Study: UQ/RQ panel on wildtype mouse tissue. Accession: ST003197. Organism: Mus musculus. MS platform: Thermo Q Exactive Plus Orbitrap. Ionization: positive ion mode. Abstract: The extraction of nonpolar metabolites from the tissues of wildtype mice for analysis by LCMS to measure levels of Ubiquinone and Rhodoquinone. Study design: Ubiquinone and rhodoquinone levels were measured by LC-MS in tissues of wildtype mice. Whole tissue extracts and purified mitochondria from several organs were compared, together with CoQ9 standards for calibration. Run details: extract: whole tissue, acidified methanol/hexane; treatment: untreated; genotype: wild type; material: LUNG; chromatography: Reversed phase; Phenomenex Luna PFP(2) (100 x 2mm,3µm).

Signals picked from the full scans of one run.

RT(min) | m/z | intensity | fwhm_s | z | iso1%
9.50 | 902.700 | 1.4e4 | 2 | - | -
9.51 | 727.464 | 1.5e4 | 1 | - | -
9.51 | 611.602 | 1.3e4 | 4 | - | -
9.51 | 737.553 | 2.3e4 | 3 | - | -
9.51 | 679.483 | 2.1e4 | 1 | - | -
9.51 | 774.436 | 2.0e4 | 1 | - | -
9.51 | 845.620 | 1.6e4 | 2 | - | -
9.51 | 932.679 | 1.4e4 | 2 | - | -
9.51 | 799.585 | 1.6e4 | 2 | - | -
9.52 | 753.499 | 1.4e4 | 2 | - | -
9.52 | 902.684 | 1.6e4 | 2 | - | -
9.52 | 829.621 | 1.3e4 | 5 | - | -
9.52 | 949.671 | 1.8e4 | 3 | - | -
9.52 | 788.605 | 1.7e4 | 10 | 1 | 48
9.52 | 942.720 | 1.3e4 | 2 | - | -
9.52 | 732.553 | 1.6e4 | 10 | - | -
9.52 | 810.545 | 1.3e4 | 1 | - | -
9.53 | 898.753 | 3.8e4 | 16 | - | -
9.53 | 934.701 | 3.3e4 | 34 | - | -
9.53 | 931.683 | 3.0e4 | 23 | - | -
9.53 | 774.449 | 3.0e4 | 2 | - | -
9.53 | 928.709 | 2.9e4 | 2 | 1 | 61
9.53 | 951.684 | 2.9e4 | 2 | 1 | 59
9.53 | 801.601 | 2.8e4 | 12 | - | -
9.53 | 643.363 | 2.7e4 | 14 | - | -
9.53 | 610.601 | 2.7e4 | 4 | - | -
9.53 | 649.441 | 2.7e4 | 7 | - | -
9.53 | 687.386 | 2.6e4 | 4 | - | -
9.53 | 940.750 | 2.6e4 | 21 | - | -
9.53 | 858.664 | 2.5e4 | 2 | - | -
9.53 | 918.707 | 2.5e4 | 4 | - | -
9.53 | 880.600 | 2.2e4 | 3 | - | -
9.53 | 950.657 | 2.2e4 | 1 | - | -
9.53 | 693.458 | 2.2e4 | 7 | - | -
9.53 | 814.644 | 2.1e4 | 5 | 1 | 58
9.53 | 906.650 | 2.1e4 | 3 | - | -
9.53 | 757.450 | 2.0e4 | 3 | - | -
9.53 | 866.688 | 2.0e4 | 7 | - | -
9.53 | 677.480 | 2.0e4 | 6 | - | -
9.53 | 688.523 | 2.0e4 | 13 | - | -
9.53 | 670.425 | 1.9e4 | 11 | - | -
9.53 | 944.722 | 1.9e4 | 10 | - | -
9.53 | 707.480 | 1.8e4 | 5 | - | -
9.53 | 811.579 | 1.8e4 | 3 | - | -
9.53 | 901.688 | 1.8e4 | 4 | - | -
9.53 | 813.616 | 1.7e4 | 5 | - | -
9.53 | 967.679 | 1.7e4 | 1 | - | -
9.53 | 731.408 | 1.7e4 | 2 | - | -
9.53 | 836.570 | 1.7e4 | 3 | - | -
9.53 | 839.659 | 1.7e4 | 4 | - | -
9.53 | 759.568 | 1.7e4 | 7 | - | -
9.53 | 945.711 | 1.6e4 | 3 | - | -
9.53 | 787.584 | 1.6e4 | 2 | - | -
9.53 | 954.734 | 1.6e4 | 1 | - | -
9.53 | 843.679 | 1.5e4 | 2 | - | -
9.53 | 872.746 | 1.5e4 | 2 | - | -
9.53 | 675.495 | 1.3e4 | 2 | - | -
9.53 | 777.576 | 1.3e4 | 3 | - | -
9.53 | 993.671 | 1.3e4 | 3 | - | -
9.53 | 967.657 | 1.8e4 | 2 | - | -
9.53 | 842.681 | 1.5e4 | 3 | - | -
9.53 | 793.553 | 1.5e4 | 2 | - | -
9.53 | 750.529 | 1.5e4 | 3 | - | -
9.53 | 924.776 | 2.0e4 | 3 | - | -
9.54 | 817.472 | 2.9e4 | 1 | - | -
9.54 | 702.531 | 1.3e4 | 12 | - | -
9.54 | 665.462 | 3.5e4 | 16 | - | -
9.54 | 811.562 | 1.3e4 | 1 | - | -
9.54 | 614.496 | 1.5e4 | 2 | - | -
9.55 | 633.450 | 1.6e4 | 8 | - | -
9.55 | 642.510 | 1.5e4 | 11 | - | -
9.55 | 915.706 | 3.1e4 | 20 | - | -
9.55 | 918.708 | 3.0e4 | 10 | - | -
9.55 | 924.766 | 2.7e4 | 1 | - | -
9.55 | 941.728 | 2.5e4 | 3 | 1 | 62
9.55 | 949.655 | 2.2e4 | 2 | - | -
9.55 | 830.641 | 1.7e4 | 7 | - | -
9.55 | 838.615 | 1.6e4 | 2 | - | -
9.55 | 932.676 | 1.5e4 | 1 | - | -
9.55 | 901.689 | 1.4e4 | 2 | - | -
9.55 | 775.445 | 1.4e4 | 2 | - | -
9.55 | 671.467 | 1.3e4 | 4 | - | -
9.56 | 723.502 | 1.8e4 | 3 | - | -
9.56 | 842.689 | 1.9e4 | 2 | - | -
9.56 | 811.577 | 1.7e4 | 5 | - | -
9.56 | 683.433 | 1.5e4 | 10 | - | -
9.56 | 887.708 | 2.9e4 | 11 | - | -
9.56 | 610.599 | 2.7e4 | 1 | 1 | 43
9.56 | 750.521 | 1.7e4 | 5 | - | -
9.56 | 840.663 | 1.6e4 | 1 | - | -
9.56 | 862.606 | 1.5e4 | 2 | - | -
9.57 | 817.472 | 3.7e4 | 2 | - | -
9.57 | 951.678 | 3.1e4 | 14 | - | -
9.57 | 855.642 | 2.4e4 | 7 | - | -
9.57 | 899.738 | 2.3e4 | 2 | - | -
9.57 | 882.669 | 2.1e4 | 1 | - | -
9.57 | 679.478 | 2.1e4 | 5 | - | -
9.57 | 880.595 | 1.7e4 | 3 | - | -
9.57 | 814.647 | 1.6e4 | 3 | - | -
9.57 | 649.436 | 2.5e4 | 1 | 1 | 42
9.57 | 839.644 | 1.7e4 | 4 | - | -
9.57 | 814.660 | 1.7e4 | 2 | - | -
9.57 | 841.681 | 2.7e4 | 8 | - | -
9.57 | 737.556 | 2.2e4 | 1 | - | -
9.57 | 862.610 | 1.3e4 | 4 | - | -
9.57 | 927.702 | 2.4e4 | 1 | - | -
9.57 | 638.603 | 1.8e4 | 4 | - | -
9.57 | 802.595 | 1.7e4 | 7 | 1 | 64
9.57 | 846.622 | 1.6e4 | 10 | - | -
9.57 | 743.434 | 1.5e4 | 10 | - | -
9.57 | 843.702 | 1.5e4 | 2 | - | -
9.57 | 648.460 | 1.3e4 | 1 | - | -
9.58 | 793.551 | 1.3e4 | 1 | - | -
9.58 | 927.715 | 2.7e4 | 1 | - | -
9.58 | 677.475 | 2.1e4 | 3 | - | -
9.58 | 926.703 | 2.0e4 | 5 | - | -
9.58 | 953.723 | 2.0e4 | 12 | - | -
9.58 | 969.720 | 1.5e4 | 3 | - | -
9.58 | 932.689 | 1.5e4 | 5 | - | -
9.58 | 705.499 | 1.3e4 | 2 | - | -
9.59 | 649.441 | 2.4e4 | 7 | - | -
9.59 | 614.491 | 1.6e4 | 3 | - | -
9.59 | 901.701 | 1.4e4 | 1 | - | -
9.59 | 865.684 | 2.3e4 | 4 | - | -
9.59 | 737.552 | 2.2e4 | 7 | - | -
9.59 | 605.528 | 2.0e4 | 16 | - | -
9.59 | 899.708 | 2.0e4 | 1 | - | -
9.59 | 619.435 | 1.7e4 | 1 | - | -
9.59 | 723.511 | 1.7e4 | 1 | - | -
9.59 | 967.672 | 1.6e4 | 3 | - | -
9.60 | 774.447 | 3.2e4 | 7 | - | -
9.60 | 843.681 | 1.6e4 | 6 | - | -
9.60 | 760.574 | 1.4e4 | 4 | 1 | 64
9.60 | 905.636 | 3.0e4 | 1 | - | -
9.60 | 687.384 | 2.4e4 | 6 | - | -
9.60 | 619.427 | 2.2e4 | 2 | - | -
9.60 | 889.657 | 2.1e4 | 7 | 1 | 52
9.60 | 731.408 | 2.0e4 | 1 | - | -
9.60 | 839.661 | 1.9e4 | 3 | - | -
9.60 | 787.590 | 1.9e4 | 15 | - | -
9.60 | 747.523 | 1.9e4 | 12 | - | -
9.60 | 817.609 | 1.8e4 | 3 | - | -
9.60 | 902.696 | 1.6e4 | 5 | - | -
9.60 | 845.616 | 1.6e4 | 5 | - | -
9.60 | 813.621 | 1.6e4 | 6 | - | -
9.60 | 864.628 | 1.5e4 | 10 | - | -
9.60 | 788.596 | 1.5e4 | 3 | 1 | 60
9.60 | 859.677 | 1.5e4 | 10 | - | -
9.60 | 797.544 | 1.4e4 | 4 | - | -
9.60 | 827.610 | 1.4e4 | 1 | - | -
9.60 | 971.735 | 1.4e4 | 2 | - | -
9.60 | 851.578 | 1.3e4 | 2 | - | -
9.60 | 847.628 | 1.3e4 | 5 | - | -
9.60 | 892.695 | 3.1e4 | 29 | - | -
9.60 | 925.701 | 2.9e4 | 1 | - | -
9.60 | 865.689 | 2.4e4 | 2 | - | -
9.60 | 626.405 | 2.1e4 | 11 | - | -
9.60 | 840.671 | 1.8e4 | 4 | - | -
9.60 | 901.689 | 1.5e4 | 6 | - | -
9.60 | 633.450 | 1.4e4 | 5 | - | -
9.60 | 749.534 | 1.4e4 | 14 | - | -
9.60 | 721.493 | 1.4e4 | 6 | - | -
9.61 | 605.520 | 1.9e4 | 2 | - | -
9.61 | 810.547 | 1.6e4 | 2 | - | -
9.61 | 705.507 | 1.4e4 | 5 | - | -
9.61 | 926.692 | 2.1e4 | 2 | - | -
9.61 | 837.579 | 2.0e4 | 10 | - | -
9.61 | 829.623 | 1.5e4 | 6 | - | -
9.61 | 727.461 | 1.5e4 | 5 | - | -
9.61 | 961.715 | 1.4e4 | 2 | - | -
9.61 | 675.496 | 1.4e4 | 2 | - | -
9.61 | 601.515 | 1.4e4 | 3 | - | -
9.61 | 733.547 | 1.3e4 | 1 | - | -
9.62 | 605.414 | 2.6e4 | 12 | - | -
9.62 | 931.676 | 2.4e4 | 2 | - | -
9.62 | 928.717 | 2.4e4 | 5 | - | -
9.62 | 647.475 | 2.3e4 | 19 | - | -
9.62 | 945.728 | 2.0e4 | 11 | 1 | 74
9.62 | 818.473 | 1.9e4 | 14 | - | -
9.62 | 929.707 | 1.9e4 | 2 | - | -
9.62 | 906.648 | 1.8e4 | 3 | - | -
9.62 | 757.452 | 1.7e4 | 6 | - | -
9.62 | 732.548 | 1.6e4 | 9 | - | -
9.62 | 856.655 | 1.5e4 | 11 | - | -
9.62 | 916.698 | 1.5e4 | 3 | - | -
9.62 | 955.721 | 1.3e4 | 4 | - | -
9.62 | 880.610 | 1.9e4 | 2 | - | -
9.62 | 687.400 | 1.7e4 | 2 | - | -
9.62 | 841.677 | 2.5e4 | 2 | 1 | 66
9.62 | 638.610 | 1.6e4 | 1 | - | -
9.62 | 871.725 | 3.1e4 | 8 | - | -
9.62 | 792.556 | 1.4e4 | 2 | - | -
9.63 | 887.709 | 2.8e4 | 5 | - | -
9.63 | 863.618 | 2.7e4 | 9 | - | -
9.63 | 924.775 | 2.5e4 | 8 | - | -
9.63 | 941.730 | 2.5e4 | 2 | - | -
9.63 | 943.719 | 2.3e4 | 9 | - | -
9.63 | 748.541 | 1.5e4 | 21 | - | -
9.63 | 817.471 | 3.8e4 | 4 | - | -
9.63 | 879.596 | 3.3e4 | 9 | - | -
9.63 | 905.642 | 3.3e4 | 4 | - | -
9.63 | 927.711 | 3.1e4 | 6 | - | -
9.63 | 621.438 | 2.9e4 | 6 | - | -
9.63 | 914.735 | 2.8e4 | 12 | - | -
9.63 | 858.672 | 2.5e4 | 8 | - | -
9.63 | 649.436 | 2.3e4 | 1 | - | -
9.63 | 861.619 | 2.2e4 | 5 | - | -
9.63 | 836.576 | 2.1e4 | 9 | - | -
9.63 | 889.660 | 2.1e4 | 7 | - | -
9.63 | 837.586 | 2.0e4 | 3 | - | -
9.63 | 967.657 | 1.8e4 | 3 | - | -
9.63 | 731.539 | 1.8e4 | 5 | - | -
9.63 | 785.575 | 1.7e4 | 5 | - | -
9.63 | 932.683 | 1.7e4 | 6 | - | -
9.63 | 753.507 | 1.6e4 | 14 | - | -
9.63 | 955.735 | 1.5e4 | 2 | - | -
9.63 | 751.517 | 1.4e4 | 3 | - | -
9.63 | 639.348 | 1.4e4 | 2 | - | -
9.63 | 626.588 | 1.4e4 | 5 | - | -
9.63 | 959.712 | 1.3e4 | 5 | - | -
9.63 | 810.566 | 1.4e4 | 1 | - | -
9.64 | 610.611 | 2.1e4 | 1 | - | -
9.64 | 814.653 | 1.8e4 | 2 | - | -
9.64 | 672.533 | 1.8e4 | 7 | - | -
9.64 | 727.469 | 1.3e4 | 1 | - | -
9.64 | 786.598 | 1.4e4 | 9 | - | -
9.64 | 635.457 | 1.7e4 | 5 | - | -
9.65 | 696.653 | 2.5e4 | 28 | - | -
9.65 | 941.719 | 2.3e4 | 1 | - | -
9.65 | 949.665 | 2.0e4 | 3 | - | -
9.65 | 693.465 | 1.9e4 | 11 | 1 | 40
9.65 | 926.716 | 1.8e4 | 1 | - | -
9.65 | 658.509 | 1.7e4 | 12 | - | -
9.65 | 642.510 | 1.5e4 | 4 | - | -
9.65 | 925.739 | 2.2e4 | 1 | - | -
9.65 | 677.481 | 2.1e4 | 4 | - | -
9.65 | 836.583 | 2.0e4 | 2 | - | -
9.65 | 701.408 | 1.9e4 | 3 | - | -
9.65 | 619.432 | 1.9e4 | 6 | - | -
9.65 | 840.664 | 1.6e4 | 3 | - | -
9.65 | 731.406 | 1.5e4 | 1 | - | -
9.65 | 751.505 | 1.4e4 | 1 | - | -
9.65 | 770.617 | 1.4e4 | 3 | - | -
9.65 | 969.721 | 1.3e4 | 3 | - | -
9.65 | 679.476 | 2.0e4 | 3 | - | -
9.65 | 929.692 | 1.6e4 | 1 | - | -
9.65 | 727.462 | 1.3e4 | 3 | 1 | 55
9.65 | 906.654 | 1.6e4 | 2 | - | -
9.65 | 687.402 | 1.5e4 | 2 | - | -
9.66 | 879.598 | 2.9e4 | 4 | 1 | 74
9.66 | 610.602 | 2.5e4 | 3 | - | -
9.66 | 865.684 | 2.3e4 | 5 | - | -
9.66 | 941.725 | 2.2e4 | 3 | - | -
9.66 | 928.708 | 2.1e4 | 2 | - | -
9.66 | 859.693 | 1.7e4 | 1 | - | -
9.66 | 836.576 | 1.7e4 | 2 | - | -
9.66 | 845.613 | 1.6e4 | 4 | - | -
9.66 | 750.525 | 1.6e4 | 4 | - | -
9.66 | 638.610 | 1.5e4 | 3 | - | -
9.66 | 759.566 | 1.4e4 | 7 | - | -
9.66 | 890.660 | 1.3e4 | 1 | - | -
9.66 | 882.663 | 2.8e4 | 10 | - | -
9.66 | 631.552 | 2.6e4 | 5 | - | -
9.66 | 605.528 | 2.2e4 | 5 | - | -
9.66 | 899.732 | 1.8e4 | 1 | - | -
9.66 | 799.565 | 1.5e4 | 2 | - | -
9.66 | 902.692 | 1.3e4 | 4 | - | -
9.66 | 926.693 | 1.5e4 | 1 | - | -
9.66 | 699.408 | 1.4e4 | 1 | - | -
9.66 | 942.716 | 1.4e4 | 2 | - | -
9.66 | 730.559 | 1.3e4 | 4 | - | -
9.67 | 814.643 | 1.6e4 | 2 | - | -
9.67 | 788.605 | 1.4e4 | 5 | - | -
9.67 | 811.567 | 1.5e4 | 3 | - | -
9.67 | 855.643 | 1.5e4 | 1 | - | -
9.68 | 899.722 | 1.7e4 | 2 | - | -
9.68 | 616.588 | 3.0e4 | 97 | - | -
9.68 | 866.689 | 1.8e4 | 2 | - | -
9.68 | 693.469 | 1.5e4 | 3 | - | -
9.68 | 707.479 | 1.3e4 | 3 | - | -
9.68 | 840.678 | 1.6e4 | 3 | - | -
9.68 | 880.598 | 1.6e4 | 1 | - | -
9.68 | 814.661 | 1.5e4 | 1 | - | -
9.68 | 837.585 | 1.5e4 | 1 | - | -
9.69 | 858.678 | 1.6e4 | 1 | - | -
9.69 | 940.747 | 1.3e4 | 2 | - | -
9.69 | 813.613 | 1.3e4 | 1 | - | -
9.69 | 649.447 | 2.4e4 | 2 | - | -
9.69 | 723.507 | 1.8e4 | 5 | - | -
9.69 | 610.614 | 2.5e4 | 2 | 1 | 45
9.69 | 743.432 | 1.3e4 | 5 | - | -
9.69 | 688.524 | 2.0e4 | 5 | - | -
9.69 | 701.402 | 1.8e4 | 1 | - | -
9.69 | 818.456 | 1.4e4 | 2 | - | -
9.70 | 649.432 | 2.3e4 | 1 | - | -
9.70 | 608.386 | 1.6e4 | 1 | - | -
9.70 | 934.696 | 1.4e4 | 1 | - | -
9.70 | 601.518 | 1.3e4 | 3 | - | -
9.70 | 679.482 | 2.1e4 | 3 | - | -
9.70 | 796.539 | 1.5e4 | 5 | - | -
9.70 | 613.344 | 1.5e4 | 1 | - | -
9.70 | 660.495 | 1.3e4 | 1 | - | -
9.70 | 652.444 | 2.3e4 | 1 | - | -
9.70 | 757.453 | 1.5e4 | 11 | - | -
9.70 | 638.653 | 1.4e4 | 2 | - | -
9.70 | 749.534 | 1.4e4 | 1 | - | -
9.70 | 935.722 | 2.1e4 | 1 | - | -
9.70 | 767.527 | 1.6e4 | 2 | - | -
9.70 | 651.440 | 1.4e4 | 2 | - | -
9.71 | 829.448 | 2.5e4 | 5 | - | -
9.71 | 885.708 | 2.2e4 | 1 | - | -
9.71 | 650.439 | 1.7e4 | 2 | - | -
9.71 | 872.717 | 1.6e4 | 2 | - | -
9.71 | 793.568 | 1.5e4 | 7 | - | -
9.71 | 811.614 | 3.7e4 | 2 | - | -
9.71 | 814.519 | 3.3e4 | 2 | 1 | 76
9.71 | 696.510 | 2.3e4 | 1 | - | -
9.71 | 612.716 | 1.8e4 | 1 | - | -
9.71 | 867.442 | 1.7e4 | 1 | - | -
9.71 | 817.598 | 1.5e4 | 2 | - | -
9.71 | 886.724 | 1.3e4 | 1 | - | -
9.71 | 858.696 | 2.0e4 | 1 | - | -
9.71 | 922.759 | 2.0e4 | 1 | - | -
9.71 | 822.433 | 1.9e4 | 1 | - | -
9.71 | 928.777 | 1.7e4 | 2 | - | -
9.71 | 731.417 | 1.6e4 | 5 | - | -
9.71 | 782.584 | 1.5e4 | 2 | - | -
9.71 | 643.374 | 1.5e4 | 1 | - | -
9.71 | 837.628 | 3.1e4 | 1 | - | -
9.71 | 647.676 | 2.1e4 | 1 | - | -
9.71 | 613.724 | 1.8e4 | 2 | - | -
9.71 | 692.920 | 1.7e4 | 1 | - | -
9.71 | 611.716 | 1.6e4 | 2 | - | -
9.71 | 688.507 | 1.4e4 | 2 | - | -
9.72 | 622.745 | 2.9e4 | 2 | - | -
9.72 | 648.680 | 2.7e4 | 2 | - | -
9.72 | 812.635 | 2.5e4 | 2 | 1 | 54
9.72 | 789.638 | 2.3e4 | 2 | - | -
9.72 | 649.663 | 2.1e4 | 1 | - | -
9.72 | 657.695 | 2.1e4 | 1 | - | -
9.72 | 676.683 | 2.1e4 | 1 | - | -
9.72 | 680.690 | 2.0e4 | 1 | - | -
9.72 | 679.693 | 2.0e4 | 2 | - | -
9.72 | 820.607 | 1.8e4 | 3 | - | -
9.72 | 970.368 | 1.7e4 | 3 | - | -
9.72 | 614.726 | 1.5e4 | 1 | - | -
9.72 | 764.636 | 1.3e4 | 2 | - | -
9.72 | 698.398 | 3.5e4 | 1 | - | -
9.72 | 814.543 | 2.9e4 | 1 | - | -
9.72 | 690.725 | 2.0e4 | 2 | - | -
9.72 | 658.691 | 2.0e4 | 2 | 1 | 65
9.72 | 848.618 | 1.7e4 | 3 | - | -
9.72 | 619.313 | 1.5e4 | 1 | - | -
9.72 | 696.672 | 1.4e4 | 2 | - | -
9.72 | 615.715 | 1.3e4 | 1 | - | -
9.72 | 706.696 | 1.3e4 | 1 | - | -
9.72 | 631.785 | 3.4e4 | 2 | - | -
9.72 | 621.749 | 2.7e4 | 2 | - | -
9.72 | 949.559 | 2.1e4 | 3 | - | -
9.72 | 612.722 | 1.7e4 | 2 | - | -
9.72 | 657.988 | 1.7e4 | 2 | 1 | 42
9.72 | 663.336 | 1.5e4 | 2 | - | -
9.72 | 829.626 | 1.5e4 | 1 | - | -
9.72 | 691.730 | 2.1e4 | 2 | - | -
9.72 | 689.720 | 2.0e4 | 2 | - | -
9.72 | 636.771 | 1.8e4 | 2 | - | -
9.72 | 630.787 | 1.8e4 | 2 | - | -
9.72 | 688.722 | 1.6e4 | 1 | - | -
9.72 | 661.714 | 1.4e4 | 2 | - | -
9.72 | 666.670 | 1.3e4 | 1 | - | -
9.73 | 631.778 | 3.1e4 | 2 | - | -
9.73 | 623.748 | 2.6e4 | 1 | - | -
9.73 | 648.670 | 2.4e4 | 1 | - | -
9.73 | 633.773 | 2.2e4 | 2 | - | -
9.73 | 812.645 | 2.2e4 | 2 | - | -
9.73 | 625.760 | 2.1e4 | 1 | - | -
9.73 | 838.636 | 1.8e4 | 2 | - | -
9.73 | 699.759 | 1.5e4 | 1 | - | -
9.73 | 605.775 | 1.4e4 | 2 | - | -
9.73 | 616.790 | 1.3e4 | 1 | - | -
9.73 | 734.561 | 2.3e4 | 1 | - | -
9.73 | 603.780 | 1.5e4 | 2 | - | -
9.73 | 684.892 | 2.2e4 | 4 | - | -
9.73 | 659.703 | 1.4e4 | 1 | - | -
9.73 | 640.727 | 1.4e4 | 1 | - | -
9.73 | 698.905 | 3.7e4 | 4 | - | -
9.73 | 732.420 | 1.9e4 | 4 | - | -
9.74 | 697.390 | 1.7e4 | 1 | - | -
9.74 | 837.637 | 2.2e4 | 1 | - | -
9.74 | 760.457 | 1.7e4 | 5 | - | -
9.74 | 858.424 | 1.5e4 | 1 | - | -
9.74 | 948.563 | 2.7e4 | 4 | - | -
9.74 | 730.420 | 1.5e4 | 3 | - | -
9.75 | 625.392 | 1.8e4 | 4 | - | -
9.75 | 713.445 | 1.8e4 | 4 | - | -
9.75 | 669.424 | 1.7e4 | 3 | - | -
9.75 | 830.450 | 1.8e4 | 3 | - | -
9.75 | 858.703 | 1.7e4 | 2 | - | -
9.75 | 867.442 | 1.5e4 | 2 | - | -
9.75 | 685.895 | 1.4e4 | 3 | - | -
